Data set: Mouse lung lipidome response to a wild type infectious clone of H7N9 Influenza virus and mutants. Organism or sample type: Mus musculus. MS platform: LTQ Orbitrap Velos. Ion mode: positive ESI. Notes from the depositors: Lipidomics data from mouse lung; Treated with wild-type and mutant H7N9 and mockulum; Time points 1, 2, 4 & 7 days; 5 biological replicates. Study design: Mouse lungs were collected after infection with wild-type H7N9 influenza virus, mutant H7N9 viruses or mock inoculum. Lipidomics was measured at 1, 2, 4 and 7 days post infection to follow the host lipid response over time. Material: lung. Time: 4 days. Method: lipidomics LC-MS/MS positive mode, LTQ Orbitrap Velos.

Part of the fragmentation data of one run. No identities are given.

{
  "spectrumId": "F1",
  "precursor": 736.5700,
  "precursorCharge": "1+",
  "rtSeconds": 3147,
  "moz": [184.0420, 185.0508, 186.0258],
  "height": [999, 280, 104]
}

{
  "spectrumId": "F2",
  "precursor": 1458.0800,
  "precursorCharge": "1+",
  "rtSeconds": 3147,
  "moz": [468.2912, 679.9526, 690.6810, 692.7242, 716.6865, 722.9672, 734.8611, 735.7178, 736.8167, 737.6213, 742.5118, 766.8235, 780.7216, 782.7522, 905.6443, 949.6702, 1343.0817, 1400.5415],
  "height": [126, 69, 101, 999, 208, 210, 163, 356, 60, 146, 116, 614, 256, 92, 98, 26, 78, 124]
}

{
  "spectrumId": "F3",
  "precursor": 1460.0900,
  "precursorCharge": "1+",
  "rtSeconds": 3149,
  "moz": [543.6777, 545.4396, 659.4895, 692.6060, 693.5537, 694.5782, 695.5808, 706.6405, 707.7561, 708.7999, 716.5322, 717.6191, 718.5592, 724.5394, 725.8724, 726.5337, 731.4805, 732.7700, 742.7742, 744.6223, 766.7648, 767.6749, 768.6875, 769.5981, 781.4698, 782.7683, 783.5691, 856.6858, 858.7648, 874.6732, 908.7688, 933.7091, 951.6329, 981.6364, 1401.3459, 1416.3096],
  "height": [51, 45, 41, 684, 208, 187, 49, 126, 111, 61, 68, 49, 166, 86, 158, 55, 72, 95, 177, 115, 170, 179, 999, 87, 39, 134, 89, 92, 56, 36, 40, 91, 68, 38, 47, 65]
}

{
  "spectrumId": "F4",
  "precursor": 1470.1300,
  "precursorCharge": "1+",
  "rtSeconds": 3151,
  "moz": [734.6676, 735.6488, 736.6073, 737.2606, 748.6584, 749.6478, 750.6466, 917.7119, 918.7139, 919.7666, 1411.2012],
  "height": [565, 999, 510, 22, 80, 155, 88, 27, 66, 42, 44]
}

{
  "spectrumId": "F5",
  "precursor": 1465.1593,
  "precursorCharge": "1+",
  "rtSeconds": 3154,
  "moz": [731.6362, 734.6111, 745.7400, 748.6178, 917.7053],
  "height": [549, 694, 36, 84, 999]
}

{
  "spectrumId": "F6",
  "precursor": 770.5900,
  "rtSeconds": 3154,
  "moz": [184.0078, 184.9678, 185.9767, 629.6280, 710.5808, 711.5737, 727.5039],
  "height": [999, 274, 89, 51, 35, 101, 182]
}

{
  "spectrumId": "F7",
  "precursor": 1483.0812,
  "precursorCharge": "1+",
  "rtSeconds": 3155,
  "moz": [716.6057, 717.7455, 718.6326, 719.4857, 732.7374, 734.6024, 735.6407, 736.5803, 737.7263, 738.6222, 746.6720, 747.6526, 748.6052, 749.6125, 750.6244, 752.5928, 753.7138, 761.7478, 762.7107, 763.7002, 764.7283, 766.6617, 768.0125, 768.7109, 780.7330, 781.8480, 782.7114, 917.8218, 918.8622, 919.6707, 931.1085, 933.7494, 1117.0333, 1229.9348, 1424.1693, 1425.2260],
  "height": [94, 52, 277, 22, 36, 620, 450, 287, 173, 140, 90, 115, 528, 724, 999, 34, 58, 24, 55, 74, 120, 174, 56, 212, 56, 27, 36, 29, 55, 51, 41, 54, 48, 43, 22, 130]
}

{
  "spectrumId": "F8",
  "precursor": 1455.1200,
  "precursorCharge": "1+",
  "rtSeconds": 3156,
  "moz": [718.6296, 719.6381, 720.6573, 721.6520, 722.6407, 733.7058, 734.6794, 735.6670, 736.6523, 737.7484, 748.7173, 749.7833, 750.8077, 806.8334, 903.7896, 904.8105, 917.7002, 918.6885, 919.6682, 1396.3092],
  "height": [86, 208, 957, 731, 22, 55, 999, 962, 185, 52, 110, 131, 34, 26, 58, 51, 59, 96, 48, 125]
}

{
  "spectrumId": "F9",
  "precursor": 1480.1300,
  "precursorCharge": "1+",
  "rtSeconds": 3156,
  "moz": [734.6133, 745.8481, 746.6152, 747.5182, 748.6345, 760.6362, 917.6873, 929.7271, 1112.7197, 1421.2216],
  "height": [959, 52, 999, 33, 121, 145, 62, 67, 34, 68]
}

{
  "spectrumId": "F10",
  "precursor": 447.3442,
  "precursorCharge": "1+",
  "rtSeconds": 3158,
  "moz": [85.1056, 99.0862, 141.0273, 149.0089, 289.0704, 307.1523, 431.1204],
  "height": [155, 164, 681, 69, 999, 358, 33]
}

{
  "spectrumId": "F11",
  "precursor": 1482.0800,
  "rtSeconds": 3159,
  "moz": [496.5948, 734.6724, 735.6364, 736.6785, 746.6301, 747.6445, 748.6187, 749.7299, 750.7736, 760.5228, 761.6455, 762.7160, 766.6857, 832.7528, 918.8326, 919.6392, 930.9078, 931.7778, 1114.6636, 1423.2822, 1464.2206],
  "height": [29, 676, 790, 457, 502, 946, 999, 211, 76, 76, 104, 117, 32, 20, 36, 40, 28, 22, 62, 134, 24]
}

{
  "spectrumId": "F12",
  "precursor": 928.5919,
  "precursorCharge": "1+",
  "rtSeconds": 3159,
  "moz": [259.1861, 276.0977, 285.1989, 287.1156, 319.2542, 323.2062, 375.2879, 525.3776, 542.3847, 549.4725, 554.2102, 562.2059, 568.4145, 573.3672, 586.4828, 588.7170, 641.8088, 656.5743, 684.5787, 700.4805, 734.7859, 738.5577, 744.9795, 745.7800, 752.7035, 754.7981, 771.3893, 805.6289, 826.5776, 841.4365, 868.6979, 869.6333, 884.8961, 891.6621, 892.9624, 910.6630],
  "height": [82, 175, 151, 141, 71, 148, 192, 64, 402, 100, 219, 141, 39, 117, 486, 156, 85, 140, 310, 63, 136, 274, 197, 363, 98, 83, 226, 174, 299, 239, 77, 206, 77, 52, 147, 999]
}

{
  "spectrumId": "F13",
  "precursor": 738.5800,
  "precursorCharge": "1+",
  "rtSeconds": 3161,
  "moz": [124.9993, 184.0724, 185.0761, 186.0768, 187.0802, 188.0815],
  "height": [40, 999, 440, 505, 122, 20]
}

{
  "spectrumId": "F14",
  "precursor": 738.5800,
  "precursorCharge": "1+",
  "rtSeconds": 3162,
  "moz": [184.0470, 185.0350, 186.0210, 187.0354, 188.0588, 498.5057, 679.5505],
  "height": [999, 529, 573, 153, 26, 23, 163]
}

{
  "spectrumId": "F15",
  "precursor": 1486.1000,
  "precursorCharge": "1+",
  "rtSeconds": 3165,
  "moz": [718.7422, 719.7693, 720.9869, 734.6946, 735.7169, 736.6974, 749.0774, 749.6976, 750.7453, 751.6900, 752.6366, 754.1130, 756.6833, 766.6127, 768.8375, 918.6952, 919.7566, 934.7352, 935.7223, 1120.5300, 1121.3876, 1232.9674, 1427.5615],
  "height": [615, 55, 139, 691, 563, 480, 205, 611, 982, 955, 999, 192, 98, 167, 252, 161, 88, 116, 156, 219, 487, 130, 122]
}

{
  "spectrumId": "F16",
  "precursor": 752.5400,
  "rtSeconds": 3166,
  "moz": [184.0618, 185.1556, 266.1716, 267.3373, 293.3259, 310.3202, 312.3541, 361.2227, 362.2782, 363.3554, 364.2899, 365.2169, 366.2567, 387.3262, 388.2476, 389.2497, 390.2446, 391.2400, 392.2506, 478.4262, 479.5508, 511.3599, 569.5573, 572.6300, 583.5839, 584.7812, 610.6669, 611.6597, 624.1324, 693.6824, 708.4265, 709.5771, 722.9127, 734.5651, 735.6000, 743.3253],
  "height": [154, 37, 65, 45, 22, 21, 33, 105, 138, 218, 674, 859, 474, 266, 583, 471, 678, 842, 608, 56, 35, 22, 27, 22, 76, 22, 31, 247, 229, 134, 23, 29, 57, 999, 64, 40]
}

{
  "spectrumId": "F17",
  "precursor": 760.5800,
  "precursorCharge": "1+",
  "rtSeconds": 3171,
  "moz": [183.9968, 184.9996, 186.0535, 577.6594, 699.5697, 700.5502, 701.5669],
  "height": [999, 66, 32, 32, 33, 169, 304]
}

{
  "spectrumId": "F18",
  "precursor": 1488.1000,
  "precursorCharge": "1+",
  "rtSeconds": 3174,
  "moz": [478.4269, 571.5531, 695.4672, 697.6299, 748.7214, 753.8699, 754.6638, 756.5829, 757.5123, 993.0247, 1120.9670, 1121.8624],
  "height": [34, 52, 36, 38, 66, 44, 143, 147, 50, 55, 999, 78]
}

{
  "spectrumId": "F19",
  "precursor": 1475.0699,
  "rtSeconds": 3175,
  "moz": [552.5085, 681.5322, 682.6461, 697.6696, 698.5532, 731.9926, 734.5416, 735.6687, 736.6288, 737.6885, 738.7148, 739.8236, 740.7677, 741.7999, 748.8549, 749.8453, 751.7013, 752.5698, 756.7821, 757.6078, 820.8556, 834.7041, 920.6526, 921.5706, 922.7812, 923.6370, 927.8223, 929.5806, 951.5592, 1218.9561, 1405.1558, 1416.4774],
  "height": [34, 23, 55, 23, 40, 48, 88, 162, 308, 734, 999, 454, 479, 295, 24, 108, 57, 40, 152, 56, 50, 40, 102, 30, 69, 110, 48, 33, 31, 90, 63, 54]
}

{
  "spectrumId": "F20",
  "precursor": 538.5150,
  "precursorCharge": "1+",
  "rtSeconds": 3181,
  "moz": [281.0379, 282.0674, 283.0945, 505.1182, 520.5564, 521.2022, 522.1871],
  "height": [27, 24, 30, 149, 999, 356, 38]
}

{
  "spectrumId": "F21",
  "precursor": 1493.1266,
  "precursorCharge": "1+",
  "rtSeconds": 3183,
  "moz": [734.6218, 735.6375, 736.7258, 748.6302, 749.6780, 757.6531, 758.6509, 759.6509, 760.6262, 761.5011, 773.6324, 774.6541, 917.6937, 943.6965, 1435.1583],
  "height": [904, 180, 82, 140, 23, 30, 131, 215, 999, 20, 28, 159, 54, 58, 71]
}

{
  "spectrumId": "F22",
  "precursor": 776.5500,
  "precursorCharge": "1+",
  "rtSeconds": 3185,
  "moz": [184.0436, 387.3503, 388.2992, 389.3780, 390.2787, 391.2360, 392.2880, 635.5963, 758.6182],
  "height": [21, 395, 286, 120, 999, 78, 32, 234, 192]
}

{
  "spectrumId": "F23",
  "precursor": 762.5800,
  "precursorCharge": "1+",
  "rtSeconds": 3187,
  "moz": [184.0336, 184.9807, 186.0175, 378.3069, 385.2896, 478.3369, 479.4107, 621.5343, 634.3059, 703.5294, 719.5215, 744.5988],
  "height": [999, 225, 73, 52, 24, 60, 26, 27, 22, 26, 60, 71]
}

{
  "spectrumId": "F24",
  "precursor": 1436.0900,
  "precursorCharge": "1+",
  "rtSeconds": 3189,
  "moz": [610.3385, 701.6234, 702.5864, 703.8814, 705.6930, 706.7273, 715.6857, 732.7502, 734.3727, 735.4830, 833.3202, 837.7913, 858.9275, 860.0016, 885.7477, 890.2203, 918.7174, 1252.8654, 1262.5941, 1377.1497, 1436.1094],
  "height": [117, 319, 999, 358, 276, 258, 135, 497, 326, 444, 176, 220, 673, 256, 202, 142, 197, 167, 291, 280, 51]
}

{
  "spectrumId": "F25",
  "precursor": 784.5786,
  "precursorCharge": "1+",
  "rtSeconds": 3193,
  "moz": [184.0163, 599.5454, 600.5032, 724.5903, 725.5786],
  "height": [999, 24, 31, 195, 116]
}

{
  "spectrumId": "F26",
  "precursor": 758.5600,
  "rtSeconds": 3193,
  "moz": [184.0322, 573.5944, 574.5835, 575.5836, 697.8124, 698.6128, 699.5308, 700.1720],
  "height": [233, 29, 121, 67, 127, 999, 592, 31]
}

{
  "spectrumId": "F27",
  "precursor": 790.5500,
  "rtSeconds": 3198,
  "moz": [184.0633, 605.6216, 606.3422, 649.6118, 730.5524, 731.5941, 747.5858, 772.5319],
  "height": [92, 999, 54, 217, 21, 127, 91, 33]
}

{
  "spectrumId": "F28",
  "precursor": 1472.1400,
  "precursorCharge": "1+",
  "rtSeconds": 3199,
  "moz": [124.9994, 184.0724, 185.0760, 186.0767, 1298.0333],
  "height": [42, 999, 230, 122, 21]
}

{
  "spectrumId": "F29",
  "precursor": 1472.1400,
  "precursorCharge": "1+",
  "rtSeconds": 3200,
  "moz": [734.6481, 735.6503, 736.6627, 737.6460, 738.7115, 748.7277, 749.7183, 750.6588, 751.7776, 752.8079, 821.8192, 918.7834, 919.7008, 920.7094, 921.6974, 1413.1952],
  "height": [273, 709, 999, 781, 265, 38, 108, 145, 96, 39, 25, 21, 69, 61, 30, 78]
}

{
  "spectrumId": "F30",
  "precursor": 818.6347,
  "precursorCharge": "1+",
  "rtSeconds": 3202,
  "moz": [184.0127, 184.9852, 478.4537, 479.4911, 562.4026, 605.4965, 633.6298, 634.6338, 635.6226, 676.8002, 677.6328, 678.4404, 757.7209, 758.5914, 759.6085, 760.6290, 761.4553, 775.6708, 799.8671, 800.7592],
  "height": [504, 23, 27, 35, 38, 21, 472, 24, 41, 33, 999, 28, 30, 289, 295, 984, 37, 20, 30, 157]
}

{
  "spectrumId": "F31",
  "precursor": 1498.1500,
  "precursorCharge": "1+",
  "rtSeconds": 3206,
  "moz": [124.9989, 184.0722, 185.0759, 186.0766],
  "height": [27, 999, 215, 114]
}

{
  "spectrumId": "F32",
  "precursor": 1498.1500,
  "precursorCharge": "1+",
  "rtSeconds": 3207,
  "moz": [734.5981, 735.6085, 736.6077, 737.5762, 738.6544, 748.6080, 749.7002, 750.7139, 751.7193, 752.7496, 760.6292, 761.6461, 762.6479, 763.6638, 764.6531, 774.7334, 775.7682, 776.7246, 777.7191, 778.7251, 821.8125, 918.8601, 919.7539, 920.7759, 921.8173, 944.8137, 945.8328, 946.7773, 1130.2596, 1131.1908, 1438.2668, 1439.1559],
  "height": [237, 735, 924, 620, 195, 50, 130, 150, 121, 38, 300, 556, 999, 685, 291, 34, 82, 133, 124, 28, 23, 24, 42, 26, 24, 40, 60, 53, 83, 46, 40, 145]
}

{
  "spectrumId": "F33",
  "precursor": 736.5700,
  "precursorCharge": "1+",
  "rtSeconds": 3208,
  "moz": [124.9993, 184.0724, 185.0761, 186.0768],
  "height": [28, 999, 249, 110]
}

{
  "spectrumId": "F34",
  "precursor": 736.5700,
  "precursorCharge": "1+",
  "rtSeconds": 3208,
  "moz": [184.0401, 185.0459, 186.0645],
  "height": [999, 267, 107]
}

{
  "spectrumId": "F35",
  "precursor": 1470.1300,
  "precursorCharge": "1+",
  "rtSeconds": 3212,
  "moz": [734.6610, 735.6720, 736.6493, 748.6748, 749.6808, 750.6780, 917.7019, 918.7277, 919.7587, 1411.2539],
  "height": [611, 999, 607, 90, 157, 91, 30, 78, 50, 46]
}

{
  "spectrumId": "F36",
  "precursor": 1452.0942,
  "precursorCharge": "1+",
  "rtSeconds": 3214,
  "moz": [692.7406, 717.6849, 718.7173, 732.7506, 734.7019, 735.6465, 736.6478, 748.6392, 760.6991, 774.8577, 917.7336, 918.8127, 1393.1520],
  "height": [123, 89, 999, 121, 520, 52, 36, 74, 92, 21, 119, 20, 76]
}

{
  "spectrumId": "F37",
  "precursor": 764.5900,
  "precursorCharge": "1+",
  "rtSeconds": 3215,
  "moz": [124.9993, 184.0724, 185.0761, 186.0768, 187.0803],
  "height": [37, 999, 352, 383, 77]
}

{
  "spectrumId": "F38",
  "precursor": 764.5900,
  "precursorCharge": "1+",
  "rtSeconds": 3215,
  "moz": [183.9547, 184.9384, 185.9846, 187.0219, 188.0253, 379.3389, 380.3477, 623.5262, 705.5126, 721.6200, 746.6165],
  "height": [999, 489, 439, 94, 21, 22, 23, 83, 82, 37, 74]
}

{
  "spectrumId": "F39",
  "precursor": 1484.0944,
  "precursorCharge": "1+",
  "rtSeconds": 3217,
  "moz": [478.5672, 724.6630, 732.8578, 734.6794, 735.5918, 736.5458, 737.6167, 748.5935, 749.7362, 750.6565, 753.6991, 761.6188, 764.7625, 778.5222, 815.6583, 835.6971, 859.7233, 932.7720, 933.6855, 1228.0759, 1230.1077, 1232.0323, 1422.9779, 1466.1575],
  "height": [49, 71, 25, 853, 258, 66, 65, 509, 854, 999, 79, 23, 179, 22, 99, 96, 44, 30, 31, 67, 25, 65, 25, 115]
}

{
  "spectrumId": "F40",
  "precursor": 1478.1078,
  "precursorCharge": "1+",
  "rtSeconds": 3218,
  "moz": [717.6809, 718.6810, 734.6351, 735.6206, 744.6310, 745.5980, 748.6694, 758.7711, 760.6959, 774.6857, 917.7482, 927.7179, 1419.2892],
  "height": [24, 190, 600, 25, 999, 28, 98, 86, 161, 35, 82, 35, 44]
}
